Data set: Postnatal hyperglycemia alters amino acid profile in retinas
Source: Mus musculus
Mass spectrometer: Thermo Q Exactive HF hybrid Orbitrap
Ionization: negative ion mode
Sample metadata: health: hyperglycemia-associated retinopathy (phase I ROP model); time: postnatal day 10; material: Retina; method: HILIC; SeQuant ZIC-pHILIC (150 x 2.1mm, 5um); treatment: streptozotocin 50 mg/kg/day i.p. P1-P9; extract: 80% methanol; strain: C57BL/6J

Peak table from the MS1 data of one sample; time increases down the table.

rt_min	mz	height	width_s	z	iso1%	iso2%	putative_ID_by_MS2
0.05	166.0532	1.9e6	6	1	5	-
0.05	146.9647	2.8e5	6	-	-	-
0.05	124.0061	1.5e5	9	-	-	-
0.13	112.0503	1.2e7	8	1	4	15
0.13	102.0548	3.0e6	8	1	4	-
0.13	88.0392	1.8e6	8	1	2	-
0.13	130.0861	1.4e6	6	1	5	-
0.13	134.0459	1.3e6	8	1	4	-
0.13	116.0704	7.8e5	6	-	-	-
0.13	164.0705	5.7e5	8	-	-	-
0.13	179.0550	3.8e5	6	-	-	-
0.13	137.1033	3.2e5	6	-	-	-
0.13	199.1694	2.2e5	11	1	12	-
0.13	96.9686	2.0e5	14	-	-	-
0.13	281.2482	1.6e5	9	-	-	-
0.13	120.0686	1.5e5	8	-	-	-
0.15	255.2324	1.4e6	11	1	15	-
0.15	215.0090	8.4e5	12	-	-	-
0.15	283.2638	5.3e5	11	1	18	-
0.15	80.9640	4.9e5	11	-	-	-
0.15	129.0908	3.1e5	11	-	-	-
0.15	146.0235	3.1e5	8	1	6	-
0.15	93.0334	2.1e5	16	1	6	-
0.15	219.1746	2.0e5	15	-	-	-
0.17	93.0001	1.8e5	12	-	-	-
0.24	116.9273	3.5e5	12	-	-	-
0.26	162.9589	2.3e5	127	-	-	-
0.42	131.0351	3.0e5	16	-	-	-
0.85	228.9311	1.6e5	128	-	-	-
1.14	111.0551	2.1e5	158	-	-	-
1.55	106.0398	1.1e7	170	1	5	-
1.55	107.0350	3.8e6	170	-	-	-
1.55	109.0394	1.3e6	158	-	-	-
1.55	132.0554	9.8e5	144	-	-	-
1.55	145.0508	9.1e5	144	-	-	-
1.55	91.0289	7.1e5	155	-	-	-
1.55	163.0614	6.7e5	148	-	-	-
1.55	131.0351	6.1e5	124	-	-	-
1.55	133.0507	5.5e5	147	-	-	-
1.55	121.0507	4.5e5	142	1	3	-
1.55	120.0555	4.3e5	156	-	-	-
1.55	110.0347	4.2e5	147	-	-	-
1.55	148.0504	4.2e5	113	-	-	-
1.55	150.0661	3.7e5	156	-	-	-
1.55	159.0665	3.3e5	144	-	-	-
1.55	123.0551	2.9e5	159	-	-	-
1.55	134.0348	2.7e5	147	-	-	-
1.55	118.0398	2.6e5	142	-	-	-
1.55	124.0504	2.5e5	156	-	-	-
1.55	138.0661	2.3e5	158	-	-	-
1.55	90.0086	1.8e5	34	-	-	-
1.55	108.0190	1.7e5	132	-	-	-
1.55	173.0822	1.6e5	113	-	-	-
1.55	198.0776	1.5e5	144	1	10	-
1.55	202.0725	1.5e5	148	-	-	-
1.55	134.0711	1.5e5	124	-	-	-
1.71	82.0398	5.0e5	156	1	3	4
1.71	186.0775	3.8e5	155	-	-	-
1.71	81.0446	2.2e5	173	-	-	-
1.71	149.0457	2.1e5	141	-	-	-
1.71	190.0724	1.7e5	151	-	-	-
1.73	92.0242	5.9e5	156	-	-	-
1.73	136.0504	4.8e5	156	1	5	-
1.73	171.0665	3.5e5	113	-	-	-
1.73	157.0508	3.5e5	142	-	-	-
1.73	122.0347	3.2e5	102	-	-	-
1.73	147.0664	3.1e5	155	-	-	-
1.73	130.0398	2.9e5	144	-	-	-
1.73	105.0446	2.7e5	144	-	-	-
1.73	177.0771	2.4e5	156	-	-	-
1.73	175.0615	2.3e5	141	1	9	-
1.73	189.0772	2.0e5	156	-	-	-
1.73	162.0661	1.9e5	156	1	9	23
1.73	172.0618	1.8e5	113	-	-	-
1.78	188.9383	1.9e5	128	-	-	-
2.00	172.9569	2.1e5	129	-	-	-
2.36	885.5510	3.1e5	14	1	50	15
2.36	834.5304	2.4e5	14	1	49	14
2.39	790.5407	2.1e5	26	-	-	-
2.46	165.0398	3.2e5	13	1	4	6
2.46	239.0590	3.0e5	17	1	8	11
2.49	325.1839	2.8e6	17	1	17	4
2.49	339.1994	1.5e6	15	1	16	4
2.49	313.0781	1.6e5	17	-	-	-
2.52	311.1683	5.6e6	17	1	17	4
2.58	297.1525	3.7e6	15	1	15	4
2.58	283.2638	1.4e6	19	1	17	1
2.58	303.2325	8.4e5	19	1	19	-
2.58	327.2325	8.3e5	15	1	21	2
2.61	326.3060	3.2e6	19	1	20	2
2.61	255.2324	2.1e6	18	1	17	1
2.61	281.2482	6.8e5	18	1	17	-
2.61	279.2325	4.4e5	16	1	16	-
2.61	305.1754	4.1e5	14	1	18	-
2.61	820.5720	2.9e5	29	-	-	-
2.61	374.2445	2.6e5	16	1	25	-
2.61	794.5563	2.4e5	34	1	47	11
2.61	329.0465	1.4e5	14	-	-	-
2.64	253.2168	3.2e5	14	1	18	-
2.67	227.2010	4.6e5	14	1	13	-
2.67	295.2274	1.8e5	16	1	18	-
2.70	293.1755	5.8e6	12	1	16	1
2.70	298.2746	8.1e5	17	1	19	-
2.70	257.1753	5.2e5	12	1	16	-
2.70	236.1048	3.1e5	12	1	14	-
2.70	221.1539	2.6e5	12	1	16	-
2.70	223.1696	1.7e5	12	1	14	-
2.73	199.1694	1.2e6	12	1	12	-
2.73	299.2011	1.2e6	14	1	20	2
2.73	385.1654	2.5e5	14	1	24	-
2.73	309.1703	2.4e5	12	1	16	-
2.73	265.1077	2.1e5	15	1	15	-
2.76	185.1537	1.7e5	12	1	13	-
2.82	171.1379	1.1e6	12	1	9	-
2.82	524.2783	1.5e5	17	1	32	-
2.87	157.1222	2.2e6	12	1	9	-
2.90	227.1216	2.1e6	13	1	10	4
2.90	165.0398	4.0e5	11	-	-	-
2.93	185.1108	8.7e5	13	1	8	3
2.93	173.0241	4.8e5	10	1	4	-
2.93	223.1808	3.7e5	13	1	12	-
2.93	94.9958	1.5e5	10	-	-	-
2.95	228.0693	2.4e5	11	1	10	-
2.98	143.1065	5.4e5	14	1	7	-
3.00	211.1443	4.1e5	13	1	10	-
3.00	182.0084	2.7e5	13	1	6	-
3.14	151.0388	7.3e5	11	1	6	-
3.16	164.9768	5.4e5	11	1	3	4
3.16	129.0908	3.5e5	10	1	6	-
3.16	514.2839	2.0e5	12	1	28	-
3.16	93.0333	2.0e5	15	1	6	-
3.16	194.9876	1.6e5	11	-	-	-
3.16	159.1014	1.5e5	8	1	8	-
3.18	199.0753	2.4e6	14	1	13	-
3.18	171.1015	1.5e5	20	1	11	-
3.25	159.0585	1.9e5	7	-	-	-
3.27	113.0054	4.3e6	7	1	2	-
3.27	115.0750	7.2e5	6	-	-	-
3.27	254.0122	6.2e5	7	-	-	-
3.27	219.9888	5.1e5	6	-	-	-
3.27	129.0544	2.1e5	7	-	-	-
3.30	68.9944	2.9e7	15	1	1	-
3.30	112.9408	3.9e5	6	-	-	-
3.30	146.0234	2.6e5	13	-	-	-
3.30	236.0920	2.6e5	6	-	-	-
3.30	237.1236	2.1e5	10	-	-	-
3.30	112.8970	2.1e5	15	-	-	-
3.30	206.0813	2.0e5	7	-	-	-
3.30	202.1073	1.6e5	6	-	-	-
3.33	112.9840	4.3e8	17	1	2	-
3.33	226.9775	5.0e6	13	1	4	-
3.33	68.9839	3.5e5	7	-	-	-
3.33	69.0051	1.8e5	6	-	-	-
3.38	174.9848	6.5e6	17	1	3	1
3.38	113.0058	4.2e6	14	-	-	-
3.38	213.9628	2.3e5	14	-	-	-
3.38	222.8505	1.9e5	12	-	-	-
3.40	69.0047	3.3e5	15	-	-	-
3.40	68.9843	2.6e5	10	-	-	-
3.40	162.9589	2.1e5	38	-	-	-
3.42	113.0056	3.9e6	4	-	-	-
3.42	112.9624	3.3e6	8	-	-	-
3.42	112.9635	6.5e5	8	-	-	-
3.42	113.0492	5.9e5	8	-	-	-
3.46	202.0282	2.9e5	16	-	-	-
3.46	113.0270	2.8e5	8	-	-	-
3.49	188.9383	2.1e5	128	-	-	-
3.53	113.0049	7.7e5	7	-	-	-
3.53	137.0231	2.5e5	17	-	-	-
3.57	150.0007	1.1e6	13	1	8	4
3.57	121.0282	8.3e5	13	-	-	-
3.60	148.9997	1.9e5	15	-	-	-
3.64	131.0701	1.7e5	38	-	-	-
3.66	99.0075	2.3e5	41	-	-	-
3.71	165.9779	3.4e6	15	1	7	7
3.78	172.9903	2.3e5	14	1	6	-
3.87	118.0398	1.6e5	108	-	-	-
3.96	145.0507	3.4e5	23	-	-	-
4.03	114.9350	2.7e5	28	-	-	-
4.03	105.9348	1.5e5	30	-	-	-
4.10	134.0460	3.8e5	32	1	4	-
4.10	101.0596	2.5e5	43	-	-	-
4.25	121.0283	2.7e5	11	-	-	-
4.27	190.0534	1.9e5	44	-	-	-
4.36	121.0284	2.6e5	9	-	-	-
4.43	241.0824	5.0e5	26	1	10	2
4.45	121.0395	2.7e6	19	1	6	-
4.45	125.0344	7.1e5	28	1	5	-
4.58	117.0545	4.2e5	29	1	4	-
4.71	132.0555	6.0e5	123	-	-	-
4.71	186.0775	2.4e5	107	-	-	-
4.71	105.0446	1.7e5	105	-	-	-
4.73	107.0430	3.3e5	119	1	3	-
4.73	133.0507	3.1e5	114	1	5	-
4.73	159.0665	1.9e5	104	1	8	-
4.75	83.0238	7.0e5	121	1	2	-
4.75	131.0351	2.8e5	71	-	-	-
4.75	171.0666	1.8e5	104	1	8	4
4.86	106.0398	7.0e6	122	-	-	-
4.86	109.0395	8.9e5	118	1	4	1
4.86	145.0508	5.7e5	75	1	6	2
4.86	91.0289	4.7e5	118	-	-	-
4.86	163.0614	4.5e5	107	-	-	-
4.86	92.0242	4.5e5	66	-	-	-
4.86	136.0504	3.7e5	38	-	-	-
4.86	131.0351	3.5e5	29	1	6	-
4.86	82.0398	3.5e5	65	-	-	-
4.86	121.0507	3.1e5	65	1	4	-
4.86	148.0505	2.9e5	46	1	6	-
4.86	110.0347	2.8e5	115	1	3	-
4.86	122.0348	2.4e5	15	1	4	-
4.86	150.0661	2.4e5	105	1	8	-
4.86	157.0509	2.2e5	81	-	-	-
4.86	130.0398	2.1e5	104	1	6	10
4.86	123.0551	2.0e5	107	1	7	4
4.86	147.0665	1.8e5	19	-	-	-
4.86	134.0348	1.7e5	105	1	5	-
4.86	95.0239	1.5e5	36	-	-	-
4.98	172.9569	2.8e5	127	-	-	-
5.07	100.9844	4.6e5	446	-	-	-
5.07	87.0439	2.1e5	29	1	3	-
5.18	133.9905	5.6e5	17	1	2	3
5.28	227.0667	4.5e5	20	1	9	-
5.40	394.0922	3.5e5	11	1	12	4
5.44	131.0351	2.3e5	36	-	-	-
5.49	166.0167	5.7e6	22	1	4	4
5.56	111.0187	8.8e5	35	1	3	-
5.60	433.1142	6.5e5	13	1	13	4
5.67	115.0388	1.8e5	26	-	-	-
5.69	222.0764	1.7e5	23	1	11	-
5.76	134.0177	1.6e5	10	1	6	-
5.78	103.0388	1.4e6	20	1	4	-
5.80	134.0459	1.7e7	24	1	5	-
5.80	266.0890	3.2e6	22	1	10	1
5.80	533.1862	1.1e6	17	1	18	2	C20H25N10O8-
5.80	329.0847	3.8e5	23	-	-	-
5.80	288.0710	3.4e5	26	1	13	-
5.80	350.0715	3.3e5	26	1	12	-
5.80	135.0430	2.5e5	21	-	-	-
5.80	328.0635	2.1e5	30	-	-	-
5.80	302.0657	1.8e5	20	1	11	34
5.87	87.0076	1.5e5	18	-	-	-
5.90	134.0744	1.5e5	10	1	5	-
5.90	456.1306	1.5e5	17	1	18	-
5.92	189.0330	3.8e5	21	1	6	4
5.94	485.2001	5.6e5	14	1	18	3
5.96	136.0183	1.7e5	19	-	-	-
5.98	132.0113	5.9e5	19	1	4	3
5.98	131.0352	1.9e5	16	-	-	-
6.04	110.9745	1.5e5	14	-	-	-
6.06	437.2137	1.6e5	17	1	18	-
6.08	218.1026	5.1e6	24	1	10	1
6.15	124.0062	4.8e5	16	1	2	-
6.17	73.0283	5.0e5	20	1	2	-
6.17	240.0847	1.9e5	18	1	10	-
6.19	172.9569	2.3e5	17	-	-	-
6.28	119.9935	4.1e5	15	1	2	7
6.28	302.0644	1.7e5	12	1	9	35
6.35	256.9189	2.2e5	14	-	-	-
6.37	190.8936	7.2e5	13	-	-	-
6.40	188.8965	1.2e6	13	-	-	-
6.42	82.9529	7.0e6	15	-	-	-
6.42	84.9499	2.7e6	15	-	-	-
6.44	181.0496	2.6e6	18	1	9	-
6.44	166.0168	1.8e6	24	1	4	3
6.44	130.0497	2.7e5	21	1	4	-
6.49	112.0504	3.5e5	21	1	3	-
6.51	327.0233	3.6e6	15	1	9	32
6.54	131.0351	1.9e5	9	-	-	-
6.61	410.0872	3.8e5	11	1	15	4
6.61	425.1199	2.0e5	12	1	20	4
6.64	196.0276	9.3e5	15	1	4	4
6.64	271.0391	4.9e5	19	1	9	4
6.64	265.0438	3.4e5	18	1	10	-
6.64	327.0440	1.5e5	18	-	-	-
6.66	422.0873	2.6e5	14	1	15	4
6.66	440.0978	2.1e5	12	1	15	-
6.68	111.0187	7.0e6	20	1	4	-
6.68	243.0617	4.9e6	19	1	9	1
6.68	178.0169	1.8e6	15	1	4	4
6.68	487.1318	5.2e5	15	1	17	4
6.71	103.0388	1.1e6	19	1	3	8
6.71	145.0508	3.4e5	22	-	-	-
6.71	131.0351	2.3e5	28	-	-	-
6.71	133.0508	1.8e5	25	-	-	-
6.74	279.0385	3.9e5	16	1	9	30
6.74	394.0923	1.4e5	16	1	14	-
6.79	408.1408	1.5e6	13	1	17	2
6.79	306.0575	8.6e5	18	1	8	1
6.79	418.1682	2.1e5	15	1	9	-
6.81	443.1069	5.2e5	13	1	13	3
6.81	404.1307	1.6e5	14	1	17	-
6.83	164.0705	9.1e6	17	1	9	-
6.83	174.0978	1.4e6	15	-	-	-
6.83	379.1004	1.0e6	11	1	15	-
6.83	91.0288	2.2e5	19	-	-	-
6.83	121.0507	1.9e5	25	-	-	-
6.83	89.0384	1.5e5	8	-	-	-
6.88	322.0917	1.8e5	16	1	18	-
6.90	89.0077	5.4e5	8	-	-	-
6.90	92.0241	3.9e5	27	-	-	-
6.90	148.0504	1.9e5	22	-	-	-
6.90	136.0504	1.9e5	26	-	-	-
6.92	160.0604	7.2e5	17	1	6	-
6.94	135.0299	1.1e7	20	1	5	-
6.94	199.0368	1.4e6	19	1	4	-
6.94	89.0380	8.3e5	5	-	-	-
6.98	89.0077	1.0e6	7	-	-	-
7.00	293.0514	7.0e5	17	1	11	-
7.00	162.0219	1.5e5	17	-	-	-
7.03	221.0116	2.2e5	13	-	-	-
7.05	89.0382	1.3e6	13	1	4	-
7.05	288.9857	3.5e5	15	-	-	-
7.05	315.0334	2.4e5	15	1	12	-
7.05	87.0076	2.1e5	18	-	-	-
7.07	187.0409	2.8e6	14	1	6	2
7.07	157.0120	7.4e5	23	1	6	-
7.07	186.0446	6.9e5	14	-	-	-
7.09	89.0229	1.1e8	16	1	4	1
7.09	146.0446	1.5e5	15	-	-	-
7.11	197.0047	2.2e5	16	-	-	-
7.13	172.9569	5.4e5	13	-	-	-
7.17	89.0079	8.1e5	6	-	-	-
7.17	89.0386	5.1e5	7	-	-	-
7.17	145.0508	3.1e5	10	1	8	-
7.26	235.9529	3.7e5	23	-	-	-
7.38	146.9648	4.0e6	17	1	0	1
7.38	231.9429	1.6e5	10	-	-	-
7.38	145.0508	1.6e5	7	-	-	-
7.40	130.0861	3.7e6	19	1	6	-
7.40	137.1033	1.1e6	17	-	-	-
7.40	280.0782	2.3e5	13	1	9	-
7.42	103.0137	1.0e6	17	1	2	1
7.42	217.0822	6.1e5	15	1	8	1
7.42	123.9875	2.2e5	16	-	-	-
7.50	352.0507	1.5e5	14	1	9	-
7.55	330.0687	2.0e6	17	1	10	1
7.57	119.0338	1.5e5	16	-	-	-
7.62	128.0340	7.0e6	15	1	5	-
7.64	135.0299	4.4e6	19	1	5	-
7.64	268.0705	2.3e5	19	1	7	-
7.64	134.0479	2.0e5	15	-	-	-
7.67	267.0729	2.1e7	19	1	11	1
7.67	535.1541	1.0e6	14	1	19	4	C20H23N8O10-
7.67	396.1157	2.0e5	15	1	14	-
7.67	237.0909	2.0e5	14	1	9	5
7.67	351.0555	1.7e5	24	-	-	-
7.67	557.1360	1.6e5	18	-	-	-
7.69	160.0604	2.6e5	16	1	8	-
7.76	289.0550	2.0e5	25	1	12	-
7.82	137.1032	1.1e6	16	-	-	-
7.87	178.0711	4.7e5	14	1	6	-
7.87	116.0704	2.8e5	16	1	6	-
7.89	187.0714	1.2e6	14	1	6	-
7.89	215.8369	2.1e5	16	-	-	-
7.92	126.9038	1.1e6	14	-	-	-
7.92	144.0291	5.0e5	15	1	4	-
7.92	126.0184	1.9e5	14	1	6	-
8.02	146.0447	3.3e6	15	1	5	-
8.05	93.0446	2.0e5	17	1	5	-
8.07	148.0426	4.5e6	17	1	5	4
8.07	137.0344	1.2e6	16	1	5	-
8.07	154.0564	1.2e6	17	-	-	-
8.10	203.0816	6.5e6	19	1	12	-
8.14	189.0395	4.4e6	17	1	7	1
8.14	124.9901	3.1e6	14	1	2	4
8.14	225.0638	4.2e5	24	1	11	-
8.14	429.1539	2.4e5	14	1	28	4
8.18	185.0211	1.9e5	15	1	5	-
8.20	107.0350	5.8e5	28	-	-	-
8.23	189.0758	2.1e5	16	1	8	-
8.23	109.0395	1.9e5	31	1	4	-
8.30	155.0451	7.1e5	16	1	5	-
8.30	171.0652	2.3e5	15	1	6	-
8.36	172.9569	7.1e5	67	-	-	-
8.39	95.9789	1.6e5	225	-	-	-
8.41	242.0777	8.2e5	18	1	9	1
8.43	151.0250	2.6e6	17	1	4	-
8.52	163.0601	2.3e5	14	1	5	-
8.55	243.0617	8.9e5	17	1	10	1
8.64	172.0231	2.6e5	17	1	4	-
8.67	150.0410	2.1e6	17	1	5	-
8.69	129.0181	1.9e6	24	1	4	1
8.71	191.0188	3.6e6	19	1	6	1
8.71	152.9947	3.0e5	15	1	4	-
8.73	383.0465	1.5e5	21	1	13	-
8.80	107.0351	4.3e5	14	-	-	-
8.85	586.0959	9.6e5	13	1	15	3
8.87	292.5438	3.6e5	14	2	19	-
8.96	116.0704	2.5e6	15	1	4	-
8.98	122.0843	6.5e5	15	-	-	-
9.01	304.0659	2.7e5	19	1	12	-
9.01	565.1762	2.0e5	15	1	21	6
9.05	282.0838	5.5e6	18	1	11	1	Guanosine, C10H13N5O5 [M-H]-
9.05	179.0551	1.5e6	15	1	5	1
9.12	149.0444	1.9e5	14	1	4	-
9.15	254.0149	5.5e5	39	1	5	2
9.15	88.0392	2.4e5	17	-	-	-
9.24	114.0548	6.0e6	17	1	5	-
9.24	120.0686	4.5e5	16	-	-	-
